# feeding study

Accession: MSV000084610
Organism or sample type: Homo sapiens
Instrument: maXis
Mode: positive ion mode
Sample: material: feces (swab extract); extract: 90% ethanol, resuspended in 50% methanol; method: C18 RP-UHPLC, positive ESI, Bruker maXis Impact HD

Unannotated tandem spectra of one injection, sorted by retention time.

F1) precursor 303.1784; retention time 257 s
|mass/charge|height|
|-----|-----|
|96.082|4|
|106.068|3|
|120.084|6|
|121.091|8|
|124.079|26|
|134.101|3|
|136.115|3|
|138.095|11|
|139.096|2|
|162.096|3|
|180.107|100|
|181.111|8|

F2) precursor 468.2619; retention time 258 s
|mass/charge|height|
|-----|-----|
|110.074|18|
|126.094|3|
|156.081|26|
|166.091|10|
|178.092|3|
|180.107|7|
|271.151|5|
|272.158|3|
|285.168|11|
|343.175|17|
|344.182|100|
|345.190|90|
|346.193|13|
|420.298|5|
|422.314|5|
|424.328|3|
|466.304|13|
|468.263|9|

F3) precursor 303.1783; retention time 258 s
|mass/charge|height|
|-----|-----|
|96.084|4|
|106.069|2|
|120.084|6|
|121.091|6|
|124.078|21|
|134.100|2|
|136.116|3|
|138.094|13|
|162.096|4|
|165.058|4|
|180.107|100|
|181.109|10|
|203.113|2|
|207.107|6|
|229.139|3|
|257.135|5|

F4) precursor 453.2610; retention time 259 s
|mass/charge|height|
|-----|-----|
|123.045|3|
|156.082|4|
|166.091|3|
|180.107|11|
|226.149|4|
|256.152|4|
|271.156|5|
|286.163|38|
|287.169|8|
|290.111|4|
|308.121|10|
|314.156|4|
|328.174|14|
|329.182|100|
|330.187|25|
|331.192|4|
|450.310|4|
|453.262|8|

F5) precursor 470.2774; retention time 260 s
|mass/charge|height|
|-----|-----|
|83.087|2|
|110.074|4|
|126.095|5|
|156.081|7|
|166.090|9|
|180.107|7|
|272.159|3|
|285.168|5|
|301.162|3|
|303.177|2|
|344.183|13|
|345.191|100|
|346.194|25|
|347.196|3|
|422.312|4|
|468.321|16|
|470.278|49|

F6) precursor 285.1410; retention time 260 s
|mass/charge|height|
|-----|-----|
|119.087|3|
|121.068|5|
|147.048|8|
|149.065|3|
|149.099|4|
|151.043|4|
|153.058|17|
|155.042|3|
|161.100|3|
|165.059|100|
|166.063|7|
|167.075|6|
|189.096|11|
|193.055|8|
|203.112|6|
|207.107|37|
|211.065|7|
|221.124|5|

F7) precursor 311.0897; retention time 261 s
|mass/charge|height|
|-----|-----|
|92.052|18|
|108.047|37|
|109.050|2|
|127.054|4|
|141.057|4|
|154.066|10|
|155.073|7|
|156.016|37|
|156.081|100|
|157.019|2|
|157.084|6|
|173.063|9|
|218.029|9|
|230.087|4|
|245.110|12|
|311.090|17|

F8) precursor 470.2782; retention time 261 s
|mass/charge|height|
|-----|-----|
|83.088|3|
|110.074|8|
|126.095|5|
|156.081|11|
|166.091|9|
|180.106|9|
|194.087|2|
|272.160|2|
|285.167|5|
|301.163|6|
|303.179|2|
|344.184|9|
|345.191|100|
|346.195|22|
|347.199|4|
|422.312|7|
|468.320|29|
|470.278|50|

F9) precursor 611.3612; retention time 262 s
|mass/charge|height|
|-----|-----|
|180.107|18|
|301.164|10|
|311.089|8|
|329.159|6|
|343.174|19|
|344.184|39|
|345.185|10|
|359.171|13|
|360.177|10|
|466.246|14|
|467.250|10|
|468.263|100|
|469.266|35|
|470.269|7|
|591.335|6|
|593.350|49|
|594.352|19|
|611.359|8|

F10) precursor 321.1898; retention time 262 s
|mass/charge|height|
|-----|-----|
|83.088|18|
|108.084|69|
|109.087|6|
|126.095|31|
|134.100|7|
|136.079|66|
|137.083|4|
|148.080|8|
|150.095|100|
|151.098|8|
|168.107|71|
|169.111|5|
|178.091|37|
|179.096|4|
|196.103|19|
|233.171|9|
|261.167|6|
|275.185|7|

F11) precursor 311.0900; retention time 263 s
|mass/charge|height|
|-----|-----|
|92.052|20|
|108.047|39|
|109.050|2|
|127.054|4|
|141.057|5|
|154.066|11|
|155.073|7|
|156.016|33|
|156.081|100|
|157.019|2|
|157.084|6|
|173.063|8|
|218.030|9|
|230.087|4|
|245.110|10|
|311.090|14|

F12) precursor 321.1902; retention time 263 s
|mass/charge|height|
|-----|-----|
|83.088|19|
|108.084|84|
|109.087|7|
|126.095|31|
|134.100|7|
|136.079|85|
|137.082|8|
|148.080|8|
|150.096|100|
|151.099|8|
|166.089|6|
|168.107|76|
|169.109|8|
|178.092|36|
|196.102|28|
|233.170|9|
|261.167|6|
|275.183|8|

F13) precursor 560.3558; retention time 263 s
|mass/charge|height|
|-----|-----|
|80.057|8|
|89.062|25|
|102.070|10|
|124.082|11|
|133.089|26|
|134.094|7|
|137.060|7|
|173.137|7|
|177.117|10|
|180.107|100|
|181.111|10|
|209.086|9|
|227.090|13|
|261.080|37|
|303.179|22|
|333.073|8|
|557.337|38|
|558.342|18|

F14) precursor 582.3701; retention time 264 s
|mass/charge|height|
|-----|-----|
|87.048|16|
|89.062|81|
|102.070|39|
|123.047|12|
|124.084|37|
|133.090|100|
|155.104|19|
|177.116|35|
|180.107|70|
|231.155|16|
|303.180|14|
|309.142|13|
|329.164|24|
|330.167|36|
|455.254|14|
|460.171|12|
|579.365|28|
|580.339|17|

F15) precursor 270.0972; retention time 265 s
|mass/charge|height|
|-----|-----|
|116.066|3|
|123.083|4|
|125.019|10|
|127.016|3|
|144.061|17|
|151.035|17|
|152.037|2|
|153.033|5|
|154.047|3|
|179.031|7|
|196.058|100|
|197.061|10|
|198.055|29|

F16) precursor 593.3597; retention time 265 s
|mass/charge|height|
|-----|-----|
|89.062|6|
|133.089|11|
|144.080|4|
|166.095|4|
|177.117|6|
|180.108|13|
|303.182|4|
|325.167|5|
|343.175|100|
|344.182|91|
|345.187|26|
|346.185|5|
|466.247|17|
|467.253|25|
|468.260|20|
|469.265|8|
|470.277|6|
|591.334|51|

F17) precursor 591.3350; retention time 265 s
|mass/charge|height|
|-----|-----|
|180.107|2|
|343.176|100|
|344.180|32|
|345.186|8|
|466.247|12|
|467.254|13|
|468.260|8|
|469.266|2|
|591.334|31|

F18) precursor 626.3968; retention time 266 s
|mass/charge|height|
|-----|-----|
|89.063|30|
|102.071|16|
|133.090|51|
|177.118|22|
|180.108|31|
|301.165|15|
|343.177|27|
|344.185|33|
|377.182|18|
|466.249|31|
|467.254|25|
|468.265|100|
|469.269|30|
|500.254|14|
|591.338|15|
|593.352|67|
|594.355|22|
|623.053|39|

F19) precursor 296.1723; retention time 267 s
|mass/charge|height|
|-----|-----|
|96.084|10|
|110.064|26|
|124.080|49|
|125.088|22|
|126.095|20|
|136.080|22|
|164.076|38|
|180.107|14|
|211.131|45|
|212.136|24|
|225.146|22|
|269.136|13|
|270.144|19|
|271.152|19|
|283.154|25|
|284.160|11|
|285.169|100|
|286.174|15|

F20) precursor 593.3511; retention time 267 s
|mass/charge|height|
|-----|-----|
|271.152|3|
|285.168|4|
|343.176|99|
|344.183|100|
|345.186|38|
|346.189|4|
|466.247|6|
|467.254|5|
|468.263|36|
|469.269|27|
|470.274|7|
|591.334|12|
|593.351|39|

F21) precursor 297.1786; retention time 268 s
|mass/charge|height|
|-----|-----|
|83.088|17|
|110.063|18|
|124.079|28|
|125.087|16|
|126.095|21|
|136.080|23|
|164.075|26|
|180.107|9|
|211.129|42|
|212.136|21|
|225.145|23|
|226.151|10|
|269.137|13|
|270.144|21|
|271.152|21|
|283.153|20|
|285.168|100|
|286.172|18|

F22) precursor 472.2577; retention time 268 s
|mass/charge|height|
|-----|-----|
|124.079|5|
|168.070|8|
|180.107|100|
|181.111|13|
|303.179|13|
|304.182|2|
|345.155|4|
|347.170|20|
|348.173|5|
|469.323|5|

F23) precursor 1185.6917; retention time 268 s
|mass/charge|height|
|-----|-----|
|343.175|6|
|344.182|4|
|468.263|4|
|469.270|4|
|591.335|56|
|592.338|24|
|593.350|100|
|594.354|38|
|595.363|25|
|596.368|8|

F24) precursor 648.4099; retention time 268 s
|mass/charge|height|
|-----|-----|
|80.057|10|
|87.046|14|
|89.062|75|
|102.071|26|
|124.084|32|
|133.090|100|
|146.098|12|
|155.103|23|
|177.117|50|
|180.106|32|
|303.179|12|
|343.175|12|
|344.184|18|
|397.093|12|
|468.263|10|
|522.189|10|
|593.347|14|
|615.332|13|

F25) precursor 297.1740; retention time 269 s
|mass/charge|height|
|-----|-----|
|83.086|20|
|110.062|20|
|124.077|30|
|125.085|13|
|126.093|22|
|136.077|23|
|164.072|33|
|166.089|18|
|180.104|13|
|211.126|39|
|212.133|23|
|225.142|29|
|269.132|16|
|270.140|23|
|271.148|22|
|283.148|19|
|285.164|100|
|286.168|18|

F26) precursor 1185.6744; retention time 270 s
|mass/charge|height|
|-----|-----|
|343.171|7|
|344.177|3|
|467.250|2|
|468.257|3|
|469.262|3|
|470.272|5|
|591.326|61|
|592.328|26|
|593.341|77|
|594.346|28|
|595.357|100|
|596.361|33|
|597.364|5|

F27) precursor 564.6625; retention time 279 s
|mass/charge|height|
|-----|-----|
|73.027|15|
|80.053|16|
|87.041|10|
|89.057|64|
|102.065|34|
|124.078|32|
|133.083|100|
|134.088|7|
|146.090|10|
|155.097|8|
|177.108|40|
|180.098|10|
|221.133|7|
|315.164|29|
|422.234|29|
|423.242|23|
|424.246|8|
|547.317|10|

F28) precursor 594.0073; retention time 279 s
|mass/charge|height|
|-----|-----|
|80.052|12|
|87.042|11|
|89.058|69|
|102.065|31|
|124.078|28|
|133.083|100|
|144.074|11|
|146.090|10|
|155.095|12|
|177.108|43|
|299.168|13|
|343.158|86|
|344.165|76|
|345.170|26|
|468.237|15|
|469.244|12|
|470.254|21|
|591.303|16|

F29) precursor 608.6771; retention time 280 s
|mass/charge|height|
|-----|-----|
|73.025|8|
|80.051|7|
|87.041|8|
|89.056|37|
|102.063|16|
|124.075|19|
|133.081|52|
|144.071|7|
|146.088|6|
|155.093|5|
|166.084|5|
|177.105|20|
|180.095|100|
|181.098|11|
|303.159|51|
|304.163|9|
|317.138|14|
|484.224|4|

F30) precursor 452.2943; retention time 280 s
|mass/charge|height|
|-----|-----|
|85.098|1|
|89.056|1|
|93.041|1|
|95.056|2|
|110.067|33|
|111.070|2|
|112.082|3|
|113.091|2|
|133.083|1|
|156.071|34|
|157.073|3|
|388.282|1|
|406.291|33|
|407.293|10|
|408.304|5|
|409.309|1|
|434.284|1|
|452.294|100|

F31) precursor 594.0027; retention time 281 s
|mass/charge|height|
|-----|-----|
|73.026|6|
|80.051|7|
|87.040|6|
|89.056|30|
|102.063|11|
|124.076|12|
|133.080|41|
|177.105|17|
|180.095|7|
|343.152|100|
|344.159|87|
|345.165|27|
|467.220|6|
|468.231|16|
|469.237|14|
|470.246|24|
|471.248|6|
|591.295|16|

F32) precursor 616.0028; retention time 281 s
|mass/charge|height|
|-----|-----|
|80.051|9|
|87.040|11|
|89.056|82|
|102.063|22|
|124.075|30|
|133.080|100|
|144.071|37|
|146.087|14|
|155.093|9|
|166.083|20|
|177.105|68|
|180.096|15|
|188.096|11|
|221.130|17|
|393.194|8|
|613.316|8|
|613.977|14|
|614.316|14|

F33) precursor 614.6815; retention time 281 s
|mass/charge|height|
|-----|-----|
|89.056|73|
|102.063|18|
|124.075|26|
|133.080|100|
|144.072|26|
|146.088|11|
|155.093|10|
|166.083|18|
|177.106|57|
|180.095|68|
|181.099|18|
|182.110|23|
|188.096|9|
|221.130|12|
|303.158|14|
|304.162|11|
|305.166|9|
|307.190|19|

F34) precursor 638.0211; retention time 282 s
|mass/charge|height|
|-----|-----|
|73.025|7|
|80.051|14|
|87.040|9|
|89.055|62|
|102.062|29|
|124.074|30|
|133.079|100|
|134.083|7|
|144.070|10|
|146.086|16|
|155.092|13|
|166.081|10|
|177.104|46|
|180.093|10|
|221.128|10|
|329.167|44|
|330.172|12|
|466.209|7|

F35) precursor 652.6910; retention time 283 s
|mass/charge|height|
|-----|-----|
|73.025|8|
|80.051|14|
|87.040|11|
|89.055|55|
|102.062|27|
|117.086|6|
|124.074|31|
|131.064|6|
|133.079|100|
|134.084|5|
|144.070|13|
|146.086|15|
|155.092|11|
|166.081|11|
|168.100|6|
|177.103|53|
|180.093|11|
|221.127|10|

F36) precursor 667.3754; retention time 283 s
|mass/charge|height|
|-----|-----|
|73.025|10|
|80.051|11|
|87.041|12|
|89.056|70|
|102.064|28|
|124.076|27|
|131.065|6|
|133.081|100|
|134.084|6|
|144.071|14|
|146.088|11|
|155.093|13|
|166.083|12|
|177.105|41|
|180.096|9|
|188.096|6|
|221.129|8|
|303.157|6|

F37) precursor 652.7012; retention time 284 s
|mass/charge|height|
|-----|-----|
|73.025|9|
|80.052|11|
|87.039|10|
|89.056|47|
|102.063|25|
|124.076|20|
|131.065|9|
|133.080|100|
|134.084|7|
|144.072|8|
|146.088|14|
|155.092|14|
|166.083|7|
|177.105|42|
|180.095|19|
|221.130|9|
|301.144|8|
|345.131|8|

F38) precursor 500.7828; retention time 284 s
|mass/charge|height|
|-----|-----|
|73.026|29|
|80.051|12|
|87.040|15|
|89.056|100|
|102.064|34|
|123.039|10|
|124.075|40|
|133.081|94|
|137.054|10|
|144.071|9|
|166.083|12|
|174.066|9|
|177.105|30|
|180.095|22|
|209.072|9|
|221.128|9|
|223.087|11|
|253.186|9|

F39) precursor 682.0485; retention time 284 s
|mass/charge|height|
|-----|-----|
|73.025|7|
|80.051|16|
|87.041|13|
|89.056|55|
|102.063|24|
|124.076|25|
|131.066|10|
|133.080|100|
|134.084|9|
|144.071|16|
|146.087|13|
|155.093|11|
|166.084|11|
|177.105|47|
|180.094|18|
|188.097|7|
|199.118|8|
|221.130|9|

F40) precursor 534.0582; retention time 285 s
|mass/charge|height|
|-----|-----|
|73.026|29|
|80.052|17|
|87.041|20|
|89.057|96|
|102.065|37|
|124.077|34|
|131.067|6|
|133.082|100|
|134.086|6|
|144.073|15|
|146.090|13|
|155.095|11|
|166.085|10|
|177.107|43|
|180.098|18|
|221.133|13|
|525.275|6|
|532.274|7|

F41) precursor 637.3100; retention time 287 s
|mass/charge|height|
|-----|-----|
|124.073|3|
|164.068|3|
|166.082|2|
|168.062|4|
|180.098|100|
|181.101|12|
|303.164|44|
|304.168|8|
|331.155|4|
|343.158|15|
|344.165|11|
|347.154|39|
|348.156|10|
|468.240|8|
|469.241|2|
|512.229|6|
|513.232|2|

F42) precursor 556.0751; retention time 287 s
|mass/charge|height|
|-----|-----|
|73.027|14|
|80.052|12|
|87.042|19|
|89.057|85|
|102.065|30|
|123.040|11|
|124.077|37|
|133.083|100|
|137.055|14|
|144.074|17|
|146.090|25|
|166.085|17|
|168.101|16|
|177.108|53|
|180.099|36|
|209.071|14|
|255.207|13|
|553.283|29|

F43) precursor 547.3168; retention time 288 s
|mass/charge|height|
|-----|-----|
|299.170|100|
|300.176|55|
|301.180|8|
|422.235|5|
|423.242|6|
|424.250|8|
|425.258|10|
|426.263|2|
|547.317|8|

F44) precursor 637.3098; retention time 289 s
|mass/charge|height|
|-----|-----|
|124.074|3|
|164.067|3|
|166.084|3|
|168.062|4|
|180.098|100|
|181.103|9|
|301.150|3|
|303.164|41|
|304.167|8|
|331.157|4|
|343.159|15|
|344.164|11|
|345.165|2|
|347.153|37|
|348.156|8|
|468.238|8|
|469.237|3|
|512.230|5|

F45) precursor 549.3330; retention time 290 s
|mass/charge|height|
|-----|-----|
|299.170|97|
|300.177|100|
|301.181|19|
|422.237|4|
|423.243|4|
|424.252|11|
|425.259|18|
|426.263|5|
|547.317|7|
|549.333|26|

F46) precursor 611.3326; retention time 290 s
|mass/charge|height|
|-----|-----|
|124.074|2|
|133.083|3|
|180.099|100|
|181.101|12|
|303.165|18|
|304.169|5|
|305.179|4|
|319.161|3|
|347.153|2|
|484.235|2|
|486.251|2|

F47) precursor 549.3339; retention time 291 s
|mass/charge|height|
|-----|-----|
|299.171|95|
|300.178|100|
|301.182|21|
|302.185|2|
|422.238|3|
|423.244|4|
|424.252|11|
|425.259|16|
|426.266|10|
|547.318|8|
|549.333|25|

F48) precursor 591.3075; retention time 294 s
|mass/charge|height|
|-----|-----|
|180.099|6|
|299.135|32|
|300.138|6|
|343.160|40|
|344.167|30|
|345.171|7|
|346.186|6|
|348.202|9|
|392.190|6|
|406.206|9|
|421.229|9|
|464.211|43|
|465.217|36|
|466.226|100|
|467.230|30|
|468.238|10|
|589.292|14|
|591.308|26|

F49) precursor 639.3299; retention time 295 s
|mass/charge|height|
|-----|-----|
|166.084|3|
|168.062|4|
|180.099|100|
|181.102|11|
|206.078|3|
|211.089|3|
|261.106|4|
|275.136|3|
|301.149|7|
|303.165|9|
|305.180|4|
|308.109|5|
|345.178|4|
|347.155|37|
|348.159|8|
|431.175|6|
|470.257|6|
|471.260|3|

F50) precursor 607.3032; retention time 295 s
|mass/charge|height|
|-----|-----|
|136.110|9|
|148.073|30|
|150.089|11|
|166.084|100|
|167.087|12|
|168.100|38|
|180.100|69|
|181.102|8|
|273.155|16|
|275.171|11|
|287.135|12|
|291.167|28|
|293.182|26|
|301.150|17|
|303.166|17|
|305.145|9|
|361.170|12|
|484.236|20|

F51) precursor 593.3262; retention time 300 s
|mass/charge|height|
|-----|-----|
|89.058|7|
|133.084|9|
|180.100|24|
|181.104|3|
|301.154|3|
|303.166|13|
|343.162|100|
|344.168|76|
|345.175|29|
|346.177|4|
|466.227|11|
|467.236|6|
|468.243|14|
|469.250|11|
|470.258|20|
|471.261|6|
|591.310|16|
|593.325|21|

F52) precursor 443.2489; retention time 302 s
|mass/charge|height|
|-----|-----|
|97.064|9|
|108.079|15|
|123.042|51|
|123.079|13|
|150.091|10|
|151.073|94|
|152.073|9|
|166.084|13|
|168.100|100|
|169.101|13|
|180.100|11|
|195.097|8|
|223.093|10|
|255.117|9|
|275.172|15|
|293.184|25|
|316.152|14|
|429.288|12|

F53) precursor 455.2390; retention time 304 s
|mass/charge|height|
|-----|-----|
|95.084|13|
|109.099|18|
|121.099|19|
|133.099|18|
|135.115|29|
|147.115|22|
|149.131|19|
|159.115|13|
|161.131|18|
|175.146|17|
|180.099|14|
|215.176|14|
|221.152|25|
|235.166|19|
|247.167|35|
|261.184|18|
|357.275|100|
|358.280|25|

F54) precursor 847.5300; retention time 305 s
|mass/charge|height|
|-----|-----|
|135.115|2|
|149.131|3|
|161.132|2|
|175.148|2|
|181.121|2|
|195.135|4|
|215.177|2|
|221.151|3|
|261.182|3|
|263.199|3|
|275.199|4|
|311.269|2|
|321.255|3|
|339.265|10|
|340.270|2|
|357.275|100|
|358.279|23|
|359.283|4|

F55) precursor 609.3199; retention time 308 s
|mass/charge|height|
|-----|-----|
|123.041|15|
|166.085|11|
|180.099|100|
|301.152|53|
|302.152|9|
|303.165|29|
|343.162|33|
|344.164|14|
|347.156|45|
|360.163|10|
|361.172|68|
|362.175|20|
|468.238|22|
|470.258|12|
|484.239|41|
|485.241|11|
|486.254|17|
|487.257|9|

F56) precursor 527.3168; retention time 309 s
|mass/charge|height|
|-----|-----|
|123.039|12|
|123.078|13|
|137.055|12|
|179.066|13|
|180.101|18|
|181.081|17|
|195.099|13|
|209.075|18|
|223.092|14|
|237.110|20|
|259.141|14|
|267.117|23|
|342.214|100|
|343.216|30|
|384.220|24|
|400.221|12|
|402.238|20|
|527.316|39|

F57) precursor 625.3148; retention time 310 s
|mass/charge|height|
|-----|-----|
|180.099|4|
|329.170|3|
|413.972|3|
|464.211|6|
|475.987|3|
|477.983|6|
|480.206|6|
|482.222|8|
|500.233|10|
|501.236|3|
|539.999|11|
|541.003|3|
|558.013|5|
|589.297|3|
|607.304|4|
|622.021|100|
|623.023|23|
|625.319|4|

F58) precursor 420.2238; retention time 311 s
|mass/charge|height|
|-----|-----|
|124.074|3|
|130.064|20|
|164.069|3|
|166.085|36|
|167.087|3|
|180.100|11|
|222.114|2|
|235.121|3|
|277.132|3|
|280.117|3|
|295.141|100|
|296.145|20|
|297.151|3|

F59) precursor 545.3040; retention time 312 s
|mass/charge|height|
|-----|-----|
|123.079|7|
|180.099|6|
|209.075|5|
|299.137|8|
|299.172|37|
|300.178|8|
|347.195|5|
|348.204|13|
|349.205|5|
|361.211|9|
|362.218|8|
|406.209|11|
|407.215|4|
|420.223|72|
|421.232|100|
|422.237|39|
|423.240|11|
|545.307|18|

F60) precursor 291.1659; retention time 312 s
|mass/charge|height|
|-----|-----|
|95.049|8|
|97.065|13|
|101.058|7|
|106.059|8|
|111.079|7|
|119.084|11|
|123.079|23|
|137.093|11|
|145.096|7|
|150.091|7|
|151.111|9|
|157.019|7|
|165.094|7|
|166.085|100|
|168.103|11|
|169.083|7|
|179.105|8|
|195.105|7|

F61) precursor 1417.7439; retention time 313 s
|mass/charge|height|
|-----|-----|
|339.266|5|
|357.276|100|
|358.279|25|
|359.282|3|
|375.287|23|
|376.289|6|
|473.253|3|
|749.566|4|
|750.569|2|
|767.575|8|
|768.578|4|
|785.584|2|
|847.531|5|
|848.536|3|
|865.541|5|
|866.546|3|

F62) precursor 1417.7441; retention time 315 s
|mass/charge|height|
|-----|-----|
|339.266|5|
|357.276|100|
|358.280|25|
|359.283|3|
|375.287|22|
|376.290|5|
|473.253|3|
|749.563|4|
|750.568|2|
|767.574|7|
|768.578|3|
|785.586|2|
|847.532|4|
|848.533|2|
|865.542|6|
|866.547|3|

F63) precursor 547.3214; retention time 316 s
|mass/charge|height|
|-----|-----|
|180.100|4|
|255.146|30|
|256.149|4|
|257.161|4|
|299.174|8|
|300.179|5|
|348.207|6|
|362.220|16|
|363.225|3|
|377.241|9|
|403.220|4|
|420.224|37|
|421.231|29|
|422.240|100|
|423.242|24|
|424.246|5|
|545.307|8|
|547.321|21|

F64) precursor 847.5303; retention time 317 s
|mass/charge|height|
|-----|-----|
|123.079|3|
|161.132|2|
|180.104|2|
|183.099|2|
|211.092|2|
|215.178|3|
|229.192|3|
|243.209|3|
|275.195|2|
|303.166|2|
|321.252|3|
|339.266|10|
|357.276|100|
|358.278|28|
|359.283|2|
|375.284|3|
|397.275|2|
|807.991|5|

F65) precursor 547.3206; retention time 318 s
|mass/charge|height|
|-----|-----|
|180.100|9|
|255.148|36|
|256.150|5|
|257.163|8|
|299.172|22|
|300.178|16|
|348.201|12|
|362.219|22|
|363.220|7|
|377.242|10|
|413.231|6|
|420.223|44|
|421.232|37|
|422.240|100|
|423.242|26|
|424.247|6|
|545.308|10|
|547.324|19|

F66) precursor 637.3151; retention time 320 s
|mass/charge|height|
|-----|-----|
|97.064|3|
|115.074|3|
|124.078|2|
|137.056|2|
|180.099|20|
|181.100|3|
|255.120|2|
|301.151|6|
|303.163|3|
|327.131|3|
|328.138|2|
|345.141|100|
|346.144|19|
|347.149|4|
|413.167|3|
|429.161|2|
|431.176|2|

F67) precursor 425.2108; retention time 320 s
|mass/charge|height|
|-----|-----|
|111.079|11|
|121.099|18|
|123.040|41|
|123.079|29|
|130.062|14|
|161.131|18|
|179.067|25|
|180.101|19|
|181.081|21|
|193.080|14|
|209.078|18|
|223.090|11|
|235.133|13|
|237.106|27|
|255.149|12|
|295.148|13|
|301.151|100|
|302.155|19|

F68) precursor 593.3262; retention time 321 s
|mass/charge|height|
|-----|-----|
|124.074|5|
|180.100|100|
|181.103|11|
|303.167|62|
|304.170|12|
|343.161|15|
|344.168|11|
|345.173|3|
|468.244|12|
|469.248|4|

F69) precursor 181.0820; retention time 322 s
|mass/charge|height|
|-----|-----|
|79.053|6|
|91.052|7|
|93.071|7|
|94.064|12|
|103.053|6|
|105.068|9|
|106.064|17|
|109.064|7|
|120.080|100|
|121.087|84|
|123.079|47|
|134.095|16|
|135.079|10|
|135.102|7|
|137.092|8|
|138.089|15|
|145.100|7|
|162.089|13|

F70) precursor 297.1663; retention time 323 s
|mass/charge|height|
|-----|-----|
|106.064|7|
|108.079|13|
|110.058|5|
|120.078|7|
|124.073|8|
|125.081|6|
|126.089|16|
|131.071|18|
|138.090|11|
|148.074|5|
|154.073|9|
|164.068|6|
|166.084|100|
|167.087|11|
|168.099|14|
|180.100|85|
|181.102|13|
|285.156|7|

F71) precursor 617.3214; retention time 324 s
|mass/charge|height|
|-----|-----|
|146.055|5|
|148.071|6|
|180.099|23|
|202.081|66|
|203.084|9|
|281.158|4|
|303.166|6|
|313.148|100|
|314.151|19|
|315.163|40|
|316.168|7|
|325.148|49|
|326.152|9|
|327.163|11|
|347.123|3|
|492.238|3|
|615.307|7|
|617.321|33|

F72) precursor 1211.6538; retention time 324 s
|mass/charge|height|
|-----|-----|
|202.082|3|
|313.148|26|
|314.151|5|
|315.164|8|
|325.148|17|
|326.151|3|
|327.163|3|
|615.306|44|
|616.309|17|
|617.321|100|
|618.324|38|
|619.324|8|

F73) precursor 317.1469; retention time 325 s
|mass/charge|height|
|-----|-----|
|120.078|5|
|121.086|4|
|124.074|7|
|138.090|10|
|162.089|3|
|178.054|3|
|180.099|100|
|181.102|9|
|204.030|21|
|206.046|18|
|210.041|3|
|222.041|19|
|223.043|4|
|224.056|15|
|240.051|18|
|242.067|11|
|256.261|3|
|258.062|5|

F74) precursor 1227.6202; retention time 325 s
|mass/charge|height|
|-----|-----|
|303.167|8|
|454.196|7|
|508.204|24|
|509.210|8|
|617.282|20|
|619.298|8|
|631.272|96|
|632.275|47|
|633.286|100|
|634.291|39|
|635.291|10|
|637.288|37|
|638.293|12|
|639.302|13|
|1223.590|8|
|1224.592|15|
|1225.602|58|
|1227.615|41|
